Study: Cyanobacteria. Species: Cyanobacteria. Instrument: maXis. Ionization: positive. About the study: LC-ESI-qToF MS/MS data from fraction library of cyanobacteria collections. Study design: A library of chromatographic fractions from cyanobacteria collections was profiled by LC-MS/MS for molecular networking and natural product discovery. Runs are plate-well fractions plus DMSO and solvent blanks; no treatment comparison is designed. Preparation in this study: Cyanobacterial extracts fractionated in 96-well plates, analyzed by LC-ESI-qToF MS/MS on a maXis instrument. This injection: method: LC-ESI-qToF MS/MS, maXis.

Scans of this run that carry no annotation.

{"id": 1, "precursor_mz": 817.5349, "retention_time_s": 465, "mz": [815.628,815.493,814.625,814.504,814.482,750.313,680.439,629.173,508.265,441.184,409.193,372.178,365.189,289.177,270.142,220.933,200.103,186.086,185.072,184.072,135.085,93.954], "relInt": [55,32,60,31,35,46,25,31,25,31,25,25,24,26,25,39,25,34,46,100,24,28]}

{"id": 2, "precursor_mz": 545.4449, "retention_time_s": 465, "mz": [543.326,521.258,507.485,484.219,480.221,479.262,476.270,462.560,461.203,451.982,430.408,394.656,385.086,366.315,363.195,349.181,328.884,310.909,261.838,133.098,115.074,91.055], "relInt": [74,86,96,75,72,70,70,74,77,86,74,89,70,72,100,77,100,89,95,77,89,79]}

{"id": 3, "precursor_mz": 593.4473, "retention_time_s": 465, "mz": [591.404,591.340,590.435,557.015,546.256,462.218,450.845,424.874,421.852,396.362,377.184,338.861,309.284,291.201,267.109,245.054,207.055,199.093,198.053,185.104,183.063,138.050], "relInt": [74,82,100,40,47,55,40,41,42,40,40,41,44,50,61,46,47,41,46,53,45,48]}

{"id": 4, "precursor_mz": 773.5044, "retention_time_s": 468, "mz": [771.455,770.483,769.509,688.801,603.237,597.406,564.261,509.270,499.897,429.851,416.223,407.026,319.149,291.204,285.148,263.257,239.106,204.137,199.104,193.078,178.943,149.096], "relInt": [50,100,53,66,48,56,51,48,51,52,59,58,50,56,63,62,50,50,66,48,47,50]}

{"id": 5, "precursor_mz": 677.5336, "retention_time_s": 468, "mz": [675.272,675.214,674.891,674.325,673.532,662.331,659.395,627.148,623.769,617.216,604.782,594.831,558.208,540.398,495.285,376.311,356.112,326.295,319.156,288.917,270.975,219.171], "relInt": [55,66,55,57,58,57,100,57,59,80,66,71,55,68,58,58,84,54,57,62,57,59]}

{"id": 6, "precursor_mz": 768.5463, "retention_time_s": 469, "mz": [766.405,766.294,764.598,700.185,653.461,630.327,626.381,561.014,472.218,417.234,378.154,373.133,281.143,277.215,274.187,226.148,204.108,172.121,150.072,149.058,131.084,122.098], "relInt": [46,29,28,31,37,29,29,27,28,32,29,29,28,27,28,28,30,31,32,100,29,32]}

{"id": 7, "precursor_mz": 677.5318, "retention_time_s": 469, "mz": [675.476,675.241,674.433,666.810,652.780,643.908,633.298,598.428,580.121,552.787,521.703,457.154,410.220,385.718,383.315,367.108,351.266,281.057,251.061,203.140,110.104,97.032], "relInt": [72,75,61,75,81,60,62,55,100,52,65,72,59,54,61,61,70,52,52,55,54,56]}

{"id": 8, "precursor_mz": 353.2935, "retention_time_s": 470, "mz": [351.281,342.173,341.169,337.182,336.294,335.325,335.291,333.233,317.293,316.113,313.293,313.184,308.308,292.878,228.203,209.151,165.137,160.130,149.131,137.137,135.122,123.112], "relInt": [20,28,29,24,34,18,100,27,28,25,41,21,31,23,23,18,19,23,28,26,19,23]}

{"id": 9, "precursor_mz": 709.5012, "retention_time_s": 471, "mz": [705.354,648.379,643.418,620.519,584.207,582.310,549.167,547.769,546.224,523.419,499.213,453.219,425.141,396.255,386.192,381.265,315.180,299.212,250.894,216.923,183.112,177.098], "relInt": [84,78,79,83,81,78,98,100,84,84,81,81,93,79,91,90,90,95,81,83,93,84]}

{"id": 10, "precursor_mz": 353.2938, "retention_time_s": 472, "mz": [351.181,350.762,350.256,336.293,335.718,335.293,331.151,317.291,313.298,307.306,255.085,242.822,239.091,210.151,207.976,207.187,160.133,152.002,150.060,135.115,127.033,109.104], "relInt": [36,37,42,75,37,100,45,49,57,40,36,51,44,40,36,52,42,39,38,37,47,53]}

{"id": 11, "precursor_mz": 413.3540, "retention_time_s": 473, "mz": [410.265,395.240,377.317,376.318,375.717,373.833,368.268,367.255,331.213,327.144,326.255,313.216,295.199,287.201,265.159,261.117,234.151,209.079,189.092,161.131,147.082,140.072], "relInt": [60,69,51,100,57,54,60,64,54,58,60,93,100,67,53,57,56,62,62,61,51,57]}

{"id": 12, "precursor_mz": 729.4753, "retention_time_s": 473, "mz": [727.486,727.405,726.453,726.362,725.462,582.304,552.118,548.230,505.752,488.309,451.196,435.183,383.178,353.275,320.865,314.266,277.217,259.150,149.057,131.086,129.057,105.070], "relInt": [87,60,83,57,100,53,54,49,49,49,96,49,54,58,55,51,53,58,70,56,51,58]}

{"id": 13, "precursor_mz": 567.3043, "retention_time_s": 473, "mz": [551.258,550.251,549.249,540.296,539.262,538.263,524.276,523.271,508.262,500.293,495.276,488.226,477.267,450.241,435.210,434.254,386.185,371.229,263.706,221.033,216.141,158.961], "relInt": [44,95,82,33,32,35,62,100,35,33,93,56,34,44,81,35,33,37,34,35,33,38]}

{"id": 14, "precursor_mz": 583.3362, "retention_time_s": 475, "mz": [581.814,581.371,568.444,567.442,566.428,564.814,556.293,552.264,551.265,545.805,538.243,537.250,536.240,529.674,525.702,509.255,444.903,437.089,397.218,350.889,226.958,133.085], "relInt": [35,47,40,40,30,28,42,48,39,28,47,51,100,28,42,37,39,30,35,37,28,28]}

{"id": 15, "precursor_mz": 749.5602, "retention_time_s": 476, "mz": [747.407,718.405,715.443,621.471,604.763,539.580,480.343,445.672,411.253,337.167,336.379,326.899,301.122,293.195,283.290,263.163,255.228,231.113,179.141,159.059,158.961,127.102], "relInt": [86,67,77,60,66,66,75,60,62,59,64,60,95,68,60,68,60,63,59,62,100,63]}

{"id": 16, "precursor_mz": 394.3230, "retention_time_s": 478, "mz": [394.328,392.295,381.171,375.174,354.971,349.925,326.284,317.105,267.178,263.938,250.186,239.039,235.022,207.116,190.897,174.130,167.086,159.117,116.071], "relInt": [100,7,7,6,6,8,10,10,9,7,7,7,7,10,6,7,7,8,7]}

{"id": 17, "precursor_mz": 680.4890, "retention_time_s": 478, "mz": [678.481,677.443,677.383,632.032,575.539,552.993,550.273,544.626,509.320,497.303,429.204,347.142,340.295,319.118,317.229,305.161,303.242,277.215,264.925,194.083,158.964,149.059], "relInt": [25,19,19,14,15,14,18,16,16,15,14,16,14,17,20,14,16,20,14,14,14,100]}

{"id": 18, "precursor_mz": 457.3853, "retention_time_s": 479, "mz": [455.325,454.783,439.155,428.296,422.208,415.239,408.960,395.408,394.337,389.762,385.230,325.232,323.222,302.117,262.112,162.087,156.960,150.048,145.040,144.035,142.017,105.070], "relInt": [83,92,81,83,92,100,89,75,77,85,85,70,83,98,79,77,89,85,98,83,70,74]}

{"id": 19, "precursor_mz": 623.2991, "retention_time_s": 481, "mz": [621.397,620.523,620.419,606.825,587.265,564.231,563.214,538.254,537.239,536.237,503.245,493.218,492.210,491.209,480.252,477.232,476.233,438.809,438.225,418.878,249.186,181.031], "relInt": [100,22,26,27,28,25,51,33,43,82,51,31,52,48,22,35,26,24,22,24,26,22]}

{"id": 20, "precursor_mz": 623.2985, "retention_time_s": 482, "mz": [621.401,621.233,620.435,564.229,563.236,538.251,537.247,536.241,526.085,520.237,519.238,503.247,501.231,493.240,492.248,492.213,491.206,490.664,478.232,477.229,475.240,282.908], "relInt": [100,20,23,22,29,20,38,81,18,19,32,20,23,24,25,81,92,18,26,48,18,18]}

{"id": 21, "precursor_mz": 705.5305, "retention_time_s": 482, "mz": [618.181,595.370,559.135,493.330,448.213,444.689,431.210,413.815,410.176,402.207,395.333,394.325,393.176,347.149,334.247,333.240,324.246,179.103,170.891,159.079,155.101,129.089], "relInt": [51,53,46,41,39,39,45,45,43,40,40,69,41,46,39,100,43,39,46,42,42,39]}

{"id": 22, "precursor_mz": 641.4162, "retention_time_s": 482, "mz": [639.409,639.258,613.391,585.376,580.262,571.317,558.749,553.244,529.234,528.754,391.175,388.255,386.129,333.248,316.149,272.181,269.084,215.121,209.119,195.079,191.152,183.098], "relInt": [59,98,56,53,69,68,53,85,100,58,56,59,61,55,64,55,55,53,53,63,82,53]}

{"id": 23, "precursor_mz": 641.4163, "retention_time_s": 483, "mz": [639.275,609.228,606.888,597.284,567.259,554.250,551.265,538.251,519.316,510.268,507.235,461.264,449.245,409.197,350.777,347.208,337.255,331.223,248.075,226.951,220.944,215.071], "relInt": [65,48,59,61,49,100,58,65,59,61,49,61,48,48,58,48,48,66,49,66,76,62]}

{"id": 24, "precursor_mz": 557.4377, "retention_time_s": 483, "mz": [528.388,527.380,525.366,523.268,495.350,468.959,452.778,436.893,419.990,396.326,377.323,309.281,277.144,271.242,261.125,226.944,220.094,217.096,207.135,206.120,202.083,152.073], "relInt": [41,41,100,22,29,23,21,20,26,22,23,21,21,21,20,20,23,21,21,22,20,21]}

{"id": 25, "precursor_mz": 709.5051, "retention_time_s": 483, "mz": [707.492,706.489,706.443,705.471,596.389,595.345,552.155,526.217,487.856,432.288,431.193,430.222,412.743,383.334,333.235,311.204,288.920,277.206,207.027,149.065,129.068,99.091], "relInt": [100,60,63,68,71,49,46,47,46,60,53,45,49,55,45,46,45,51,52,60,51,46]}

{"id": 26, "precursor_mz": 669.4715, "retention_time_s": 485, "mz": [667.443,666.432,659.103,655.169,654.173,653.175,652.175,595.137,594.150,593.207,593.155,592.146,580.131,576.148,564.155,550.132,547.119,538.223,538.117,520.126,491.228,313.274], "relInt": [20,24,16,31,63,70,100,18,32,22,44,66,15,16,23,26,24,17,17,30,19,16]}

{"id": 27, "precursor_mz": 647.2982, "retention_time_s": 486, "mz": [604.268,603.253,588.306,588.239,571.233,559.230,545.248,544.232,543.234,533.234,527.256,522.259,521.254,516.243,515.243,511.216,499.247,497.231,487.205,482.722,477.266,443.214], "relInt": [25,79,22,23,81,35,28,63,100,33,24,41,84,22,59,30,51,25,24,24,63,28]}

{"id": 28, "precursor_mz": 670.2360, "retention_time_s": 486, "mz": [670.236,666.426,655.180,654.176,653.173,652.175,638.160,625.239,594.149,593.155,592.149,582.171,565.228,564.156,549.103,547.126,537.227,537.144,522.263,520.126,498.311,497.312], "relInt": [15,16,30,71,58,100,19,17,46,34,67,25,15,39,16,20,20,18,15,23,18,15]}

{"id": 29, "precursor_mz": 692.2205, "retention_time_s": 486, "mz": [689.521,689.434,689.183,682.160,661.152,652.174,651.143,642.126,632.149,616.242,615.200,602.125,567.332,561.122,560.401,550.141,526.162,492.879,394.075,391.331,305.161,254.170], "relInt": [44,77,45,51,47,65,39,100,84,41,56,67,46,41,50,43,39,51,50,41,41,38]}

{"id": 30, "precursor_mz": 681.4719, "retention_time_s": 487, "mz": [678.789,677.773,635.437,551.248,521.385,508.220,498.309,497.304,481.154,481.006,425.179,422.056,396.702,376.314,374.302,347.178,314.283,313.269,207.108,187.116,172.066,109.106], "relInt": [22,23,22,23,24,22,33,86,30,23,100,24,25,22,23,22,23,36,50,27,22,24]}
